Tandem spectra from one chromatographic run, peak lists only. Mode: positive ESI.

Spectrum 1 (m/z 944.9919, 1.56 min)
Major, >20% at m/z 128.0329 480.4755 481.7792 534.8702 574.4277 617.7012 626.7754 634.6381 663.6364 664.6148 666.5739 684.1532 687.6725 691.1277 766.5840 780.7828 782.5891 789.8237 813.7734 816.6056 822.5069 851.6358 887.7452 889.8846 909.2491 935.5345 944.9801.

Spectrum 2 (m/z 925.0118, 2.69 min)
Major, >20% at m/z 922.0106 923.0123.
Minor, <20% at m/z 470.9415 730.6677.

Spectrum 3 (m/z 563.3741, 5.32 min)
Major, >20% at m/z 563.3743.
Minor, <20% at m/z 145.1035 180.9826 197.0598 205.0018 205.9221 218.9174 227.0923 228.9744 234.9171 263.0607 266.9796 272.1591 279.0926 299.1948 301.1544 314.8535 329.9685 348.9715 354.2083 360.9934 362.9789 365.0953 374.9644 406.8234 414.7806 430.8931 444.0310 448.8864 472.8417 480.4843 482.8489 506.2188 519.5031 530.8461 531.6662.

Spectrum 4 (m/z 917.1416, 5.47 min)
Major, >20% at m/z 89.8834 140.0667 201.0871 207.0617 257.0405 257.1521 323.1611 341.3084 429.2027 470.9069 482.7568 484.8030 522.2521 561.2825 590.8609 592.7033 651.3318 655.9158 664.0714 664.9169 710.1321 710.1904 744.8350 753.8407 779.6608 788.0813 797.6639 824.7884 833.9537 835.2458 836.7804 858.9138 861.8408 875.0505 882.3514 884.9395.

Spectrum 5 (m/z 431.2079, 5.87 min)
Major, >20% at m/z 133.0648.
Minor, <20% at m/z 83.0620 105.0642 106.0752 111.0436 129.1149 134.0675 134.8466 164.0683 192.9240 214.9096 250.9865 290.0002 292.0280 297.1354 298.1402 306.9360 310.9401 311.2346 313.1523 314.8854 315.9095 358.9871 361.2051 374.1874 386.9726 388.0409 388.9616 398.1260.

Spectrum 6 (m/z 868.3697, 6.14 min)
Major, >20% at m/z 453.1642 454.1704 455.1655.
Minor, <20% at m/z 107.0829 125.0279 184.0820 223.0339 277.8788 370.8612 396.1891 397.2542 425.8700 437.1873 437.3339 439.1399 452.6895 453.0026 455.8375 456.1720 457.1753 457.3624 458.7536 516.1924 569.0763 613.1650 640.7932 657.9651 680.8978 682.8911 700.0201 703.3743 715.0152 824.9954 844.9729 852.5943 864.5580.

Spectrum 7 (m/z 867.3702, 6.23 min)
Major, >20% at m/z 453.1651 454.1718 455.1683.
Minor, <20% at m/z 136.0799 169.0170 184.0713 219.0089 315.9307 332.6755 357.2194 429.2859 437.2060 438.1987 451.9541 452.0386 452.7320 456.1838 525.9119 552.1425 568.2564 575.9112 601.0626 602.1060 624.8519 642.9943 684.3362 693.1265 696.0027 733.0406 736.7805 740.9248 741.0222 765.8753 832.2112 833.0486 848.4206.

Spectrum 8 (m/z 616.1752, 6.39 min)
Major, >20% at m/z 557.1639 616.1771.
Minor, <20% at m/z 140.0690 146.9818 172.9963 186.9108 190.1040 216.1144 261.0717 271.1169 283.0247 357.1396 358.1408 359.1409 363.1755 387.1323 410.4716 439.6640 446.8708 459.3019 489.1324 496.1653 499.1630 512.1745 513.2013 528.9693 539.0153 555.1683 556.9673 558.1635 559.1566 567.9896 573.1505 589.1513 602.6849 614.1818.

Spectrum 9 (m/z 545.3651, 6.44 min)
Major, >20% at m/z 545.3649.
Minor, <20% at m/z 95.0845 109.0229 133.0679 134.9618 145.0961 170.9656 184.0951 215.0899 328.0103 329.1093 339.2256 340.0205 342.0101 356.2195 361.2234 361.2725 362.2820 371.9829 386.8390 393.1356 397.8994 398.8000 403.8974 408.8422 413.1825 417.9927 424.4632 465.1956 490.1309 497.0158 505.9902 519.0405.

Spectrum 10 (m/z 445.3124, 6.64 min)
Major, >20% at m/z 445.3112.
Minor, <20% at m/z 97.0663 166.9225 191.1473 211.1409 211.9592 221.1646 237.0397 240.0977 297.3001 318.9797 327.0469 337.1025 343.1698 357.1592 361.1449 367.1995 370.4326 401.1703 408.1963 429.0717.

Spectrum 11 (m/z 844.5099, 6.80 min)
Major, >20% at m/z 104.1093 518.3212.
Minor, <20% at m/z 117.0895 136.9670 184.0745 233.1735 291.2201 310.6807 349.2725 349.3171 351.9002 357.1477 364.3324 366.2777 424.3000 447.2203 459.2459 459.2942 460.2492 464.3477 478.2083 483.1636 491.7084 498.2715 516.8201 518.4067 519.2723 519.3214 520.3163 534.2776 534.3098 545.2181 569.2988 690.9139 738.3345 801.9429.

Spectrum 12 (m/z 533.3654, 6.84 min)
Major, >20% at m/z 533.3654.
Minor, <20% at m/z 91.0577 113.0088 115.0209 146.8713 149.0621 160.9996 164.0051 164.9285 184.0739 194.9310 225.1466 226.0752 244.2926 246.9000 252.2038 290.2102 305.1557 306.1740 313.3214 329.3986 330.9554 357.1366 366.0991 367.1839 370.1495 378.9787 384.9070 395.2875 418.6848 424.1857 428.4089 449.0090 475.2096 529.0573 530.9290.

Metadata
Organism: Mus musculus
Acquired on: maXis
Extract: ethanol-water (9:1)
Sex: female
Genotype: germ free
Health: healthy
Method: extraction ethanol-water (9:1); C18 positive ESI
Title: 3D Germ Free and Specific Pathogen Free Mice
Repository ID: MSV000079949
